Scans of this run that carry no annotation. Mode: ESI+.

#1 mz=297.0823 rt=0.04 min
- top (50-100%): 283.0297
- high (15-50%): 284.0312 266.9987 281.0504 91.0580
- mid (4-15%): 268.0041 285.0327 225.0464 282.0554
- low (0-4%): 265.0218

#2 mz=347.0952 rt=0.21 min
- top (50-100%): 287.0584
- high (15-50%): 229.0017 271.0273 288.0656 272.0330
- mid (4-15%): 227.0250 247.0150 230.0054
- low (0-4%): 326.1328 166.0942 208.0276 306.9961 199.0486

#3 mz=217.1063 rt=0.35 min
- top (50-100%): 217.1045 155.0723 173.0809 111.0443
- high (15-50%): 129.0562 83.0505 129.0715 101.0611
- mid (4-15%): 202.0806 147.0815 199.0982 87.0451 89.0607 174.0860 113.0609 83.0867 119.0866
- low (0-4%): 130.0335

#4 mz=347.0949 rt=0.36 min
- top (50-100%): 287.0583
- high (15-50%): 229.0018 288.0597 271.0269
- mid (4-15%): 227.0237 272.0314 247.0157 289.0590 230.0028 128.0389 123.1171
- low (0-4%): 272.3136 339.7574

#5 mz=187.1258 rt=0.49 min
- top (50-100%): 88.0220 187.1290
- high (15-50%): 83.0860 167.0576 101.0612
- mid (4-15%): 95.0871 111.0456 109.1028 81.0712 99.0455 99.0819 83.0502 127.0399 145.1021
- low (0-4%): 85.0296 131.0864 115.0402 129.0554

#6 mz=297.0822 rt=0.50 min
- top (50-100%): 283.0299
- high (15-50%): 284.0305 266.9987 281.0560 91.0579
- mid (4-15%): 285.0296 225.0466 268.0038
- low (0-4%): 265.0222 282.0557

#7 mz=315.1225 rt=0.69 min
- top (50-100%): 149.0596
- high (15-50%): 105.0349
- mid (4-15%): 150.0633

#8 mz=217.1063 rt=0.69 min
- top (50-100%): 194.9436 217.1052
- high (15-50%): 173.0808 155.0703 111.0444
- mid (4-15%): 195.9462 157.0275 193.9494 172.9545 129.0561 87.0453 212.9566 176.9350 89.0610
- low (0-4%): 83.0502 84.9608 129.0711 174.0860

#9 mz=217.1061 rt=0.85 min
- top (50-100%): 194.9435 217.1054
- high (15-50%): 173.0812 155.0703 111.0444
- mid (4-15%): 195.9464 129.0561 172.9546 89.0607 87.0452 176.9348 193.9492 212.9569
- low (0-4%): 174.0866 101.0608 84.9608 129.0709 190.9661

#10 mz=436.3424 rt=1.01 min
- top (50-100%): 149.0233
- high (15-50%): 167.0360
- mid (4-15%): 150.0277
- low (0-4%): 195.1801

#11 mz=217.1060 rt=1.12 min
- top (50-100%): 194.9434 217.1050
- high (15-50%): 155.0702 173.0833 111.0456
- mid (4-15%): 212.9574 195.9460 193.9492 157.0278 129.0555 87.0453 89.0610
- low (0-4%): 176.9354 191.0614 172.9553

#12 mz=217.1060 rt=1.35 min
- top (50-100%): 194.9436 217.1054
- high (15-50%): 173.0835 155.0701 195.9465 111.0443
- mid (4-15%): 176.9354 193.9495 129.0559 172.9541 157.0274 212.9569
- low (0-4%): 83.0504 199.0988 87.0450 129.0719 89.0607

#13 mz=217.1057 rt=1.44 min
- top (50-100%): 194.9434 217.1051
- high (15-50%): 155.0705 173.0806 111.0456
- mid (4-15%): 195.9462 212.9556 157.0280 84.9609 129.0567 176.9348
- low (0-4%): 154.9442 101.0609 83.0504 129.0708 89.0611 191.0616 193.9490

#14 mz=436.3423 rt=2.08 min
- top (50-100%): 149.0232
- mid (4-15%): 150.0266 167.0361

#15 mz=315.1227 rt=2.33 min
- top (50-100%): 149.0596
- high (15-50%): 105.0350
- mid (4-15%): 150.0632

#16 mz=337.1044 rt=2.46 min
- top (50-100%): 337.1035
- mid (4-15%): 149.0728 296.1532 80.2703

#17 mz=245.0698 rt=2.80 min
- top (50-100%): 124.0871
- high (15-50%): 245.0732
- mid (4-15%): 227.0589

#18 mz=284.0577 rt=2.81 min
- top (50-100%): 261.0418
- high (15-50%): 89.0602 245.0704 239.1530
- mid (4-15%): 262.0490 133.0876 263.0840 225.0228 279.0559 187.0068 227.0617
- low (0-4%): 243.0349 240.2353 109.1016 265.1480

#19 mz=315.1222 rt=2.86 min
- top (50-100%): 149.0597
- high (15-50%): 105.0350
- mid (4-15%): 150.0649

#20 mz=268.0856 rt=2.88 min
- top (50-100%): 245.0697 227.0624 263.0802
- high (15-50%): 246.0767
- mid (4-15%): 209.0508 195.1250 189.0458 264.0870 125.0603 81.0713 89.0609 97.0658
- low (0-4%): 133.0876 85.1024 147.1183 105.0347

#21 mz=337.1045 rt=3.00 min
- top (50-100%): 337.1033
- high (15-50%): 149.0729
- mid (4-15%): 296.1532 149.6013 153.2770
- low (0-4%): 88.1738

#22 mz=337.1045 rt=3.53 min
- top (50-100%): 337.1041
- mid (4-15%): 149.0721 296.1569
- low (0-4%): 107.0874 167.7900

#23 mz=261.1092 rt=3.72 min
- top (50-100%): 90.9781
- high (15-50%): 237.9101 149.0247
- mid (4-15%): 216.0061 159.1229

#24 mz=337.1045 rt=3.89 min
- top (50-100%): 337.1036
- high (15-50%): 149.0729
- mid (4-15%): 296.1533 259.1681 89.0610
- low (0-4%): 185.8162

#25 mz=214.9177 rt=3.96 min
- top (50-100%): 176.9383 84.9611 157.0280 204.9359 176.1486
- high (15-50%): 158.9299 95.0864 92.0536 194.9512 81.0709 181.0871
- mid (4-15%): 159.0660 102.9708 172.9353

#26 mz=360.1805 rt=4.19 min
- top (50-100%): 91.0549 163.0773 268.3042
- high (15-50%): 105.0342 269.3062 119.0876
- mid (4-15%): 149.0611 250.9402

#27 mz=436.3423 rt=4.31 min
- top (50-100%): 149.0252
- mid (4-15%): 150.0279 167.0358 307.9916 434.0572
- low (0-4%): 295.8202 251.2077 256.9036

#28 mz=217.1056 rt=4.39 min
- top (50-100%): 217.1049
- high (15-50%): 155.0701 173.0809 111.0443
- mid (4-15%): 172.9542 87.0451 199.0988 156.0751 89.0612 83.0503 130.0336 129.0563 83.0867 199.1708 174.0871 81.0711 101.0610
- low (0-4%): 95.0866

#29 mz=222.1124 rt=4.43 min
- top (50-100%): 149.0256 222.1163
- high (15-50%): 119.0510 178.1255 177.0574
- mid (4-15%): 155.9771 200.9758 163.0416 91.0558 135.0443 159.9717 89.0603 177.9594 113.9655 93.0715 141.9605 179.1292 165.0570

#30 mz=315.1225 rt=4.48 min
- top (50-100%): 149.0596
- high (15-50%): 105.0350
- mid (4-15%): 150.0651

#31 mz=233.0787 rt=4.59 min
- top (50-100%): 99.9875 117.9978 233.0787
- high (15-50%): 188.9707 206.9818 217.1094 211.9861
- mid (4-15%): 88.0226 76.9719 84.9608 229.9972 137.0611 136.0097 155.0709 121.0665 91.8982

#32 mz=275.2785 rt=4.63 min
- top (50-100%): 275.2773
- high (15-50%): 99.9875 117.9979 211.9845 229.9951
- mid (4-15%): 206.9821 106.0880 188.9708 88.0770
- low (0-4%): 235.1720 89.0607 232.9290 136.0095

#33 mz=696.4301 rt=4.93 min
- top (50-100%): 124.9999 89.0602 679.4031
- high (15-50%): 169.0282 680.4206 184.0756 133.0875 85.1025
- mid (4-15%): 257.0814 213.0557 117.0928 177.1140 79.0556 397.2330 164.0221 83.0506 249.1015 128.0004

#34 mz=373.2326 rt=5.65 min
- top (50-100%): 327.2267 90.9771
- high (15-50%): 328.2300 373.2313

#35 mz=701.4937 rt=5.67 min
- top (50-100%): 327.2267 373.2322
- high (15-50%): 90.9771 374.2356 328.2300
- mid (4-15%): 89.0602 133.0859 147.0471 95.0164

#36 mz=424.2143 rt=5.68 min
- top (50-100%): 355.1927 337.1820
- high (15-50%): 335.1660 338.1854 356.1959
- mid (4-15%): 89.0603 336.1768 149.0253 333.1559 133.0875 353.1853 339.1918 95.0865

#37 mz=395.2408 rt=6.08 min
- top (50-100%): 395.2406
- high (15-50%): 349.2345 110.0718
- mid (4-15%): 350.2463 89.0611 133.0874 303.2335 85.0771
- low (0-4%): 379.3222 95.0866 112.0883 85.1022 101.0611 83.0866 137.0975 187.1492 159.1168 358.0738

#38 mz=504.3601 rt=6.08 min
- top (50-100%): 347.1762 291.1140
- high (15-50%): 403.2463 235.0553 348.1873
- mid (4-15%): 459.3053 292.1205 89.0608 460.3120 147.0486 404.2471 335.1700 133.0873 85.0775 166.1437 233.1662 150.8522 75.1076

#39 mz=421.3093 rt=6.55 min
- top (50-100%): 421.3096
- high (15-50%): 365.2468
- mid (4-15%): 309.1842 366.2505
- low (0-4%): 89.0610 310.1927 365.2046 133.0872

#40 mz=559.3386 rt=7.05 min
- top (50-100%): 279.0270 222.9644
- high (15-50%): 335.0891
- mid (4-15%): 280.0300 204.9538 281.0232 223.9706 95.0505 149.0978 127.0229 128.9244
- low (0-4%): 336.0981 224.9645 183.0869

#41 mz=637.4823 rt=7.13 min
- top (50-100%): 619.4721 233.1901 620.4764
- high (15-50%): 295.1685 563.4101 349.2168
- mid (4-15%): 564.4205 191.1094 433.2814 405.3040 177.1301 293.1574 621.4908 219.1052 395.2294 273.1876 234.1959 377.2155

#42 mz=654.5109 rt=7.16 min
- top (50-100%): 619.4720 620.4753
- high (15-50%): 233.1936 563.4068
- mid (4-15%): 637.4922 295.1735 581.4301 177.1298 433.2788 451.2904 621.4888 89.0610 564.4183 349.2188 582.4357 293.1564
- low (0-4%): 191.1078 219.1029

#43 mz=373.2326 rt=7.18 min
- top (50-100%): 327.2266 90.9780
- high (15-50%): 373.2342 328.2312
- mid (4-15%): 327.1931
- low (0-4%): 95.0865

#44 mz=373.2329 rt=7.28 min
- top (50-100%): 327.2268 90.9772
- high (15-50%): 328.2296 373.2368
- mid (4-15%): 327.1929

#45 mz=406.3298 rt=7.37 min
- top (50-100%): 406.3288 360.3234
- high (15-50%): 361.3339
- mid (4-15%): 89.0610
- low (0-4%): 113.9109 302.1174 85.1024 141.1550 111.1176

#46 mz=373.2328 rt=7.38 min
- top (50-100%): 327.2270 90.9771
- high (15-50%): 328.2299 373.2367
- mid (4-15%): 327.1931

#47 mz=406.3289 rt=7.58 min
- top (50-100%): 406.3291 360.3227
- high (15-50%): 361.3342
- mid (4-15%): 135.0041 133.0872 195.1255 95.0867 372.1990 89.0609 89.9398 195.1070 97.1020

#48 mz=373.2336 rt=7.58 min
- top (50-100%): 327.2268 90.9771
- high (15-50%): 373.2374 328.2292
- mid (4-15%): 327.1927

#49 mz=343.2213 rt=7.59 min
- top (50-100%): 343.2214 163.0775 105.0339
- high (15-50%): 299.1958 133.0861 89.0610 90.9782
- mid (4-15%): 164.0803 327.2049 107.9680 85.0774 87.0453
- low (0-4%): 106.0380 218.9993 80.9492 192.9256 221.9974

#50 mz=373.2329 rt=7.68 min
- top (50-100%): 327.2267 90.9771
- high (15-50%): 328.2297 373.2372
- mid (4-15%): 327.1923

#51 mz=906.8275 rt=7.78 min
- top (50-100%): 226.9512 89.0603 95.0164 158.9641 147.0470
- high (15-50%): 90.9781 133.0876 362.9302
- mid (4-15%): 145.0696 216.9259 177.1131 87.0453 225.0449 80.9489 77.0065 430.9190 195.0525 296.8697

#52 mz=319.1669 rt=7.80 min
- top (50-100%): 319.1664
- high (15-50%): 184.8889
- mid (4-15%): 252.8761 274.8549
- low (0-4%): 90.9771 149.0727 234.8634 278.1425

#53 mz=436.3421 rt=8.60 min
- top (50-100%): 149.0233
- mid (4-15%): 167.0360 150.0284
- low (0-4%): 385.3874 302.7197 288.9132

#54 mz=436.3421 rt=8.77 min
- top (50-100%): 149.0233
- high (15-50%): 167.0359
- mid (4-15%): 150.0286
- low (0-4%): 218.1763 94.9438 92.8934

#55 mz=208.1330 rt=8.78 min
- top (50-100%): 149.0598 208.1364 203.9383
- high (15-50%): 177.0551 87.0453 185.9301 192.1048 86.0614
- mid (4-15%): 93.0713 84.9609 121.0661 150.0648 107.0502 123.0820 184.9714 89.0611 151.0404 109.0661

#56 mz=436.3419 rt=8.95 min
- top (50-100%): 149.0233
- high (15-50%): 167.0362
- mid (4-15%): 150.0286

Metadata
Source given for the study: environmental samples
MS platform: Q-Exactive
Preparation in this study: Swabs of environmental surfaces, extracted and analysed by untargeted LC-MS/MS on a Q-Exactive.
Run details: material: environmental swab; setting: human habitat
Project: MS Human Habitat Group 2
